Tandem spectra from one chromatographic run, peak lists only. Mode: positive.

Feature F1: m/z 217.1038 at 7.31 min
M/Z;rel. int.
100.9910;109
112.0062;89
116.9871;73
130.9638;96
133.9278;152
135.9258;59
151.9359;152
159.0058;211
173.9406;105
173.9794;73
174.9506;56
181.0266;69
183.0290;86
191.9697;92
193.0194;115
194.0027;86
217.1034;999

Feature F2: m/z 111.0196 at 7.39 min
M/Z;rel. int.
77.9986;412
79.0001;200
83.9939;103
87.0051;963
88.0042;999
89.0029;170
96.0083;733
97.0105;321
97.9898;139
99.0124;581
100.0284;97
101.0075;151

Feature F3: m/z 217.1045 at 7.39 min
M/Z;rel. int.
80.9452;76
113.0885;76
116.9830;76
119.9921;96
128.9483;89
133.9119;89
133.9279;99
136.8840;63
142.9604;93
150.9440;122
152.9809;73
155.9716;69
170.9753;112
173.9842;99
174.9784;93
175.9081;73
176.9722;116
185.0266;83
186.1511;96
192.9768;96
193.0025;60
193.0530;46
195.0142;169
199.1086;116
210.9747;76
217.1038;999

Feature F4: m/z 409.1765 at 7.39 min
M/Z;rel. int.
176.8940;87
198.8573;69
202.9474;62
217.1307;121
247.0401;156
247.0862;55
256.0082;55
258.0394;121
266.9857;66
279.9432;76
309.0935;135
322.1354;49
326.9091;73
337.1892;108
342.1928;101
344.9383;104
351.1531;135
357.3438;111
361.0790;118
362.1600;69
363.2857;104
371.2584;128
371.7622;108
391.0781;104
392.1742;87
398.1243;128
407.2371;73
409.1752;999

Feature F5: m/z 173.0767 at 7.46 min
M/Z;rel. int.
90.9453;123
100.9392;76
125.9631;94
126.9758;94
130.9928;119
131.9268;361
131.9473;72
132.1046;119
149.9427;137
155.9818;83
159.0001;58
160.0942;112
173.0778;999

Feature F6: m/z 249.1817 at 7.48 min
M/Z;rel. int.
98.9706;116
105.0170;66
105.0674;68
107.0844;195
108.9963;58
110.9732;133
132.0330;64
134.0305;94
135.0781;656
136.0817;130
140.9853;90
143.0390;60
155.0006;176
156.0450;94
169.0507;723
178.0562;334
185.0092;92
190.0061;79
204.9828;58
208.1194;94
209.0400;69
227.0853;544
236.0899;999
236.2005;73
238.0855;62
245.0930;436
246.1099;58
247.0861;79

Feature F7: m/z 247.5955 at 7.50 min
M/Z;rel. int.
107.0865;87
110.9732;121
119.0829;144
124.0839;61
132.0289;53
135.0801;582
136.0832;62
147.0398;52
156.0421;82
158.9941;92
160.0481;95
169.0533;605
170.9969;46
173.0749;58
178.0192;76
178.0537;355
179.0578;79
202.0022;49
206.9924;68
214.0656;66
219.0910;52
227.0832;356
228.0893;45
236.0036;62
236.0871;822
237.0842;92
239.1183;52
245.0932;999

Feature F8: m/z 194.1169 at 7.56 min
M/Z;rel. int.
129.0436;72
131.0056;127
133.9302;103
134.1203;45
135.0450;312
144.9863;69
149.0586;62
152.9500;62
152.9818;141
153.9796;62
156.9977;175
166.9971;100
171.9473;69
171.9846;93
191.0094;62
194.1185;999

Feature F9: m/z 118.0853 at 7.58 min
M/Z;rel. int.
80.0083;94
94.9416;73
118.0839;999

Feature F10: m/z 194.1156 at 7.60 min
M/Z;rel. int.
80.9454;93
89.0596;125
92.9033;60
95.0888;172
98.9798;98
109.0997;125
110.9727;153
112.9417;102
134.0174;102
134.9655;149
135.0431;855
144.9793;65
151.9366;153
167.0633;84
175.0400;84
176.0276;153
177.0287;98
192.0191;205
194.1161;999

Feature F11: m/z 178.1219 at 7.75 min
M/Z;rel. int.
74.9303;122
82.9791;66
86.9158;92
91.0482;103
97.9865;88
119.0461;100
120.0561;66
124.8997;96
128.9885;100
135.0210;129
135.9212;103
141.0001;140
153.0837;63
153.9404;85
156.9277;63
162.9924;111
163.0083;114
178.1193;999

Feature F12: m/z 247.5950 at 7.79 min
M/Z;rel. int.
80.0012;80
107.0855;87
110.9771;201
119.0828;84
122.9696;70
124.0833;198
124.9889;101
125.9920;87
135.0784;54
136.0776;70
136.9380;87
140.9828;225
154.9964;64
159.0095;114
160.0475;97
163.0483;101
169.0515;583
178.0553;77
185.0050;57
186.0026;104
195.0172;47
203.9919;77
217.0370;57
227.0588;87
227.0841;409
235.9566;90
236.0863;999
245.0922;298

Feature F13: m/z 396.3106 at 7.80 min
M/Z;rel. int.
85.0282;69
90.0618;78
134.1122;110
151.1494;91
154.0265;75
184.0701;72
188.0644;97
192.9590;75
213.8570;88
239.0330;72
250.8623;75
256.8627;88
256.9579;100
295.1946;113
311.1865;69
313.7607;144
314.2248;72
319.1967;78
320.2957;69
321.2123;88
329.0054;69
330.0931;78
331.0788;110
348.0831;135
350.8695;132
355.4290;94
379.3176;75
396.3097;999

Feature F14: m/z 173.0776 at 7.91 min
M/Z;rel. int.
90.9022;93
128.9887;67
130.9252;78
131.9464;101
146.9944;86
149.0212;97
149.9559;86
150.9397;78
151.9368;63
173.0771;999

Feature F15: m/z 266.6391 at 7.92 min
M/Z;rel. int.
82.0722;464
84.9357;446
116.0691;339
118.9234;642
119.9489;410
128.9878;535
154.9418;392
154.9744;375
157.0966;553
158.0391;482
162.9430;357
166.0805;588
167.0463;446
169.0482;571
174.9445;500
175.9084;446
184.0736;428
184.8849;428
204.1016;999
207.0522;339
214.8642;588
221.1990;606
222.1842;553
224.9677;446
227.0000;357
255.1284;571
263.0800;410
265.0894;446

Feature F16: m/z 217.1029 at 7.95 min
M/Z;rel. int.
114.9926;95
116.1101;55
133.9258;222
135.9240;99
150.9764;68
151.9379;140
176.1003;102
176.9763;78
189.0094;82
196.0678;89
199.0935;44
212.9878;95
217.1043;999

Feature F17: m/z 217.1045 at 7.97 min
M/Z;rel. int.
116.9876;96
132.9557;90
133.9333;120
135.9225;48
135.9443;84
151.9282;111
159.0053;72
165.1004;96
177.1132;69
177.7890;54
177.9757;72
187.0285;84
193.0034;150
194.9816;72
203.8809;54
217.1032;999

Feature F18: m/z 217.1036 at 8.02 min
M/Z;rel. int.
85.0654;47
97.9640;36
98.9754;70
99.9835;56
133.9326;151
134.9297;72
135.1177;45
151.1429;50
151.9339;56
155.9681;59
158.0117;52
159.0072;165
172.0168;25
173.0965;65
173.9586;50
174.9542;86
176.0230;77
176.9604;56
177.0044;38
177.1075;72
179.1003;65
193.9685;52
203.1122;74
203.9907;86
210.1155;65
210.9871;47
211.9946;63
217.1030;999

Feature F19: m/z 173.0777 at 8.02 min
M/Z;rel. int.
90.8965;73
125.9649;56
128.9832;53
130.9850;79
131.9278;239
131.9505;180
131.9971;48
132.9316;84
132.9977;76
133.9284;208
142.9507;76
147.9614;62
149.9653;84
150.9701;51
150.9917;68
151.0197;76
155.0702;93
155.9725;90
157.9962;68
169.9487;96
173.0767;999

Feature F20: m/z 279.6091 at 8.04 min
M/Z;rel. int.
114.9007;254
118.9201;359
126.8409;307
135.0083;315
136.9301;254
147.1150;289
153.0361;272
169.0010;307
170.9117;824
179.0248;315
179.0995;350
182.0054;263
184.0737;579
191.0875;263
192.9557;500
197.9367;315
210.9659;280
215.9262;315
222.0204;324
222.1167;394
231.0474;280
238.0529;280
240.1028;999
241.1019;377
269.9719;464
271.9599;342
277.0674;263
278.1047;263

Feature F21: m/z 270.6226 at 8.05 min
M/Z;rel. int.
93.0698;59
111.1122;67
118.9201;164
123.0841;54
131.0035;69
136.9304;999
150.0173;64
153.0132;72
154.9409;548
167.9778;59
172.9569;113
173.0657;67
190.9646;77
192.9530;364
194.0652;72
195.0384;67
195.9547;82
209.0776;79
210.9683;223
211.9678;61
212.9249;77
226.2524;67
228.0824;85
228.9771;120
229.9800;54
230.9926;56
238.9214;72
251.9894;54

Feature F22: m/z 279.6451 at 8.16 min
M/Z;rel. int.
104.1059;544
112.9911;904
118.9213;272
123.1232;322
124.9987;354
136.9322;613
137.1299;266
149.0381;436
162.9440;500
167.0623;202
180.9541;411
184.0732;999
186.9325;221
192.9560;354
195.9449;202
210.9641;221
215.9281;221
240.1019;538
254.9956;354
263.2378;272
269.7998;247
271.1427;221
271.9979;259
275.7666;247

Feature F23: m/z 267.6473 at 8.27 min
M/Z;rel. int.
82.9809;78
104.1057;81
118.9041;71
118.9176;71
130.0339;117
135.1145;96
156.8873;85
162.9469;174
166.0638;64
174.9032;152
184.0716;453
194.1264;120
198.9597;67
202.0223;120
210.0848;163
210.9083;138
223.0780;64
225.1185;74
225.8989;113
234.9852;71
238.9083;64
240.0967;999
241.0986;67
244.8555;96

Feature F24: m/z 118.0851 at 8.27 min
M/Z;rel. int.
76.9319;104
118.0844;999

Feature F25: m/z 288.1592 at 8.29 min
M/Z;rel. int.
86.0931;154
104.1020;108
124.9966;185
125.0240;118
130.0190;104
139.0102;217
166.0589;208
175.9939;154
184.0748;664
185.0749;307
186.9481;99
190.0068;118
192.9559;136
198.9614;99
208.0031;122
208.9242;154
240.1016;999
241.0399;140
241.2856;108
244.1330;99
254.9912;140
258.0447;108
264.8881;99
264.9569;95
267.8610;154
268.1475;344
277.1510;579
286.2853;185

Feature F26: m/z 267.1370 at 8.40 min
M/Z;rel. int.
86.0923;215
88.0357;222
104.1047;459
112.0161;237
118.9167;266
124.0468;222
124.9970;200
130.9991;348
136.9291;999
138.9021;244
149.0308;296
158.0380;385
162.9476;237
163.0102;200
166.0611;229
167.0446;207
180.9599;429
184.0734;607
185.1259;259
192.9562;466
203.1434;414
210.9645;703
216.9757;252
240.0928;229

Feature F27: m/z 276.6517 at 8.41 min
M/Z;rel. int.
83.0875;416
85.1012;361
104.1042;213
105.1066;240
111.1035;259
152.9911;268
177.0958;278
180.9565;194
181.9697;194
184.0771;740
190.9408;250
196.9447;204
215.9918;333
216.9789;176
221.2219;148
223.9963;148
226.9509;194
235.0444;176
239.2342;453
244.8344;148
252.9503;351
256.0011;999
256.0312;222
258.0064;185
267.8056;213
274.0178;240

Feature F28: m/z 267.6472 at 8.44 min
M/Z;rel. int.
81.0662;107
86.0963;164
104.1052;559
112.9907;81
118.9190;386
131.0005;227
135.9233;98
136.9262;170
149.0347;98
154.9380;210
156.8926;86
158.0358;104
159.0341;107
162.9424;386
167.0461;340
169.0493;112
180.9586;248
184.0732;999
185.1961;112
192.9638;230
205.8838;92
210.0962;104
210.9658;147
240.0942;86
240.9196;150
250.1984;112

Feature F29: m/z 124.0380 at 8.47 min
M/Z;rel. int.
101.9443;14
106.9541;29
115.9627;31
116.9720;15
120.1362;14
124.0387;999

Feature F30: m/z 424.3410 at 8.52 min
M/Z;rel. int.
81.0673;27
85.0272;128
97.1002;39
137.0229;27
157.1271;27
162.9465;30
184.0732;42
240.0959;25
253.1359;28
270.0234;26
285.9773;30
290.9589;27
357.1500;30
362.2608;27
362.7708;47
365.1560;27
367.1981;25
371.2573;72
380.2637;47
384.1694;28
391.7889;25
393.0854;39
394.2984;27
394.9433;28
411.0302;27
418.3206;30
422.2776;35
424.3403;999

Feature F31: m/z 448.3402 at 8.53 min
M/Z;rel. int.
79.0537;74
85.0239;94
88.0372;74
102.9525;71
148.9914;83
160.0468;114
162.9480;71
165.1686;68
185.1288;85
226.9476;168
240.0244;120
245.2183;83
252.9423;85
291.0151;97
297.9888;68
305.2310;71
327.1839;128
356.2332;74
369.1260;83
388.1634;88
395.7401;102
401.1727;71
410.1731;88
423.1378;74
426.1535;85
433.1546;102
442.1962;108
448.3353;999

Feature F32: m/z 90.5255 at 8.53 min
M/Z;rel. int.
77.9980;474
78.9990;309
79.0157;72
82.9912;212
84.0041;85
87.0028;999
88.0038;817
88.9399;76

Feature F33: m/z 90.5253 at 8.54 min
M/Z;rel. int.
77.9961;217
78.9974;118
79.0184;211
83.9947;182
87.0040;999
88.0045;329

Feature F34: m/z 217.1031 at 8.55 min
M/Z;rel. int.
117.9579;55
133.9301;143
176.9517;42
179.9314;79
187.0745;85
193.9699;64
217.1054;999

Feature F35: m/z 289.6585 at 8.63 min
M/Z;rel. int.
84.0893;121
104.1103;303
109.1019;264
121.0970;157
130.9999;132
166.9836;111
169.0034;114
184.0712;706
189.0038;111
196.9287;210
198.0584;118
205.0490;107
209.9295;193
212.9560;121
232.0869;139
233.0831;118
237.9932;243
240.0992;999
241.9239;128
243.9967;143
253.9658;121
256.0034;218
265.2486;146
270.9662;210
280.1364;278
281.1577;185
282.0276;118
288.1411;214

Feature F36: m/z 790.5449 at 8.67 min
M/Z;rel. int.
81.0736;54
83.0830;81
97.1000;49
110.1052;49
124.9953;84
128.0644;60
161.0921;71
184.0717;999
185.0668;78
247.2370;70
339.2840;115
352.2800;154
354.2882;62
357.9637;54
502.5034;60
603.5413;149
604.5112;58
605.5470;607
606.5544;413
607.5618;84
649.5105;411
650.5200;229
768.1549;60
786.5930;135
787.6094;148
787.6522;141
788.6112;156
790.5435;492

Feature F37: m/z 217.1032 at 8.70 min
M/Z;rel. int.
133.9275;160
134.9612;45
140.0019;89
151.9773;66
152.9783;45
174.9562;189
179.0367;42
193.9903;84
201.0771;53
205.0098;60
217.1044;999

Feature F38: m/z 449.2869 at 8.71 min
M/Z;rel. int.
95.0843;58
97.0305;63
133.0910;63
147.0265;61
169.1628;71
202.8490;61
235.9710;108
240.8109;61
266.1658;68
286.9777;66
294.9800;53
311.2602;81
323.8011;68
332.1391;76
355.2760;81
359.1145;73
368.7957;55
371.2255;83
371.2740;129
399.1795;68
401.6804;61
405.6590;53
406.0604;83
414.9195;53
417.2471;55
418.0579;71
427.7370;68
449.2887;999

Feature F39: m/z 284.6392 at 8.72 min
M/Z;rel. int.
79.0513;308
85.0641;234
109.0985;351
110.9751;213
113.0615;266
118.9228;670
130.0751;223
136.9306;999
137.9442;213
155.1447;287
172.9412;287
176.8957;244
177.1621;351
184.8717;425
200.0259;244
210.9703;330
212.9810;234
215.0412;340
226.9029;446
228.9721;531
232.8712;298
233.9030;489
239.1466;287
242.1448;308
243.8898;319
254.1136;319
263.0320;244
283.1222;255

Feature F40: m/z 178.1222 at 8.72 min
M/Z;rel. int.
109.9672;64
118.9361;64
119.0519;125
131.0892;84
135.9294;90
137.9218;70
140.9472;93
147.0537;47
153.9359;137
153.9743;87
154.0233;70
155.9751;76
159.9407;67
159.9642;73
178.1203;999

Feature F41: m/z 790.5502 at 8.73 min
M/Z;rel. int.
117.0700;60
184.0712;999
185.0746;133
197.0199;60
221.2251;71
265.2559;92
267.2674;99
292.1205;60
339.2285;65
339.2900;102
341.3013;88
353.2922;99
354.2812;157
574.1599;63
603.5439;165
604.5431;151
605.5500;693
606.5510;306
631.2849;61
649.5207;594
650.5219;250
786.6078;235
786.9316;65
787.4467;88
787.5416;129
787.6104;145
788.6228;315
790.5465;686

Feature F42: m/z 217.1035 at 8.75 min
M/Z;rel. int.
97.9793;96
117.9567;81
133.9284;325
134.8884;72
134.9609;105
135.9253;105
150.9682;86
174.0274;153
174.9604;315
177.0499;86
182.1082;143
192.9712;115
193.0961;124
194.9415;53
201.0577;105
215.2582;124
217.1038;999

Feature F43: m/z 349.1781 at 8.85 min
M/Z;rel. int.
88.0219;67
97.0631;74
97.0984;74
109.0988;61
134.0947;108
143.0363;61
180.1110;131
184.0655;87
202.9497;84
216.9784;87
246.9845;108
251.0140;91
257.2209;64
264.2770;91
280.1509;111
281.0862;61
286.3598;84
287.8374;124
300.9892;84
306.7802;61
307.2305;108
312.0646;81
319.1962;67
325.8333;121
343.8364;128
347.1389;84
347.2538;145
349.1768;999

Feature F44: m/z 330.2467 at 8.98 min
M/Z;rel. int.
82.9434;68
95.0842;85
97.0314;57
116.0472;80
133.0666;94
143.1133;57
151.9529;94
156.0765;71
158.0927;105
176.9725;85
185.8555;74
226.2492;108
228.9791;57
234.9819;74
235.0442;60
248.8817;137
257.1594;65
266.1189;77
284.2426;94
286.9707;57
291.8827;91
296.9286;68
297.0234;85
305.9476;74
307.9543;71
310.1211;97
328.2495;108
330.2453;999

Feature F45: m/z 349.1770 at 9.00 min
M/Z;rel. int.
126.0304;82
131.0804;91
155.9932;53
159.0597;50
170.9054;50
184.0752;138
185.0455;91
264.1097;85
264.2700;117
264.8725;62
268.7877;62
273.0944;82
277.9170;91
287.8610;41
288.0571;88
291.2270;53
298.7434;94
299.2816;47
307.0301;76
310.3546;85
311.0091;67
319.9697;79
322.9694;91
330.1342;76
330.2822;59
349.1743;999

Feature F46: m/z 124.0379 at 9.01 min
M/Z;rel. int.
79.0336;18
79.0560;13
80.0499;17
99.9491;17
113.9614;101
115.9622;43
116.9711;12
124.0378;999

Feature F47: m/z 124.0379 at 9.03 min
M/Z;rel. int.
84.9616;11
91.0201;12
99.9455;10
109.9463;15
113.9613;26
114.9335;13
115.9408;14
115.9662;36
124.0386;999

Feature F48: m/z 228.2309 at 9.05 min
M/Z;rel. int.
113.9516;71
116.0588;68
125.9829;208
140.0022;211
153.1385;62
167.8569;40
186.9493;40
186.9909;62
188.9993;43
209.0454;37
222.0018;96
228.2320;999

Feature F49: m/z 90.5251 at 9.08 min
M/Z;rel. int.
77.9959;114
79.0011;104
87.0037;999
88.0028;763

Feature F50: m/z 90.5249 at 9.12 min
M/Z;rel. int.
77.9982;143
79.0000;107
79.0178;88
87.0039;999
88.0035;336

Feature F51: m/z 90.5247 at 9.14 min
M/Z;rel. int.
77.9988;215
78.9963;157
83.9935;52
87.0040;999
88.0034;101
88.9993;89

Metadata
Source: Mus musculus
Mass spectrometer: maXis
Health: autism spectrum disorder model
Project: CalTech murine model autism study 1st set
